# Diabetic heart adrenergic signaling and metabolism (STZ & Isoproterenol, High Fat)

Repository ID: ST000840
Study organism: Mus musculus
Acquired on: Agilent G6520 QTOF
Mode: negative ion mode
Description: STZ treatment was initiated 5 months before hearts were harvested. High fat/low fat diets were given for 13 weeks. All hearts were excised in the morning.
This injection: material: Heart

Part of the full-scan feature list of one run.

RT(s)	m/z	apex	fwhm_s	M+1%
461	176.888	8.6e2	9	-
461	135.885	7.4e2	94	-
462	234.982	8.9e2	6	-
462	227.187	8.3e2	33	-
463	291.083	8.7e2	13	-
463	130.983	7.3e2	21	-
466	369.223	7.3e2	65	-
466	250.968	7.1e2	22	-
467	234.909	1.0e3	21	-
468	465.106	1.3e3	5	-
468	332.251	9.2e2	64	-
468	176.973	9.1e2	9	-
468	156.938	8.1e2	13	-
469	262.990	9.0e2	17	-
469	120.027	8.1e2	12	-
469	638.176	7.3e2	19	-
470	202.043	8.2e2	21	-
470	347.071	8.0e2	11	-
470	155.937	7.3e2	22	-
471	407.137	7.9e2	59	-
473	209.055	9.0e2	55	-
473	152.927	7.5e2	20	-
474	276.032	9.7e2	14	-
475	444.115	1.1e3	10	-
475	227.188	1.0e3	32	-
476	176.970	9.5e2	18	-
477	691.945	1.3e3	341	-
477	188.925	7.9e2	27	-
478	262.993	1.2e3	11	-
478	192.055	7.8e2	9	-
478	326.018	7.2e2	14	-
479	265.132	7.1e2	28	-
479	318.131	7.0e2	52	-
480	276.035	9.0e2	38	-
481	176.885	1.1e3	22	-
481	120.026	9.0e2	6	-
483	195.894	9.4e2	48	-
484	280.967	8.1e2	23	-
485	361.169	8.5e2	23	-
485	521.088	7.0e2	37	-
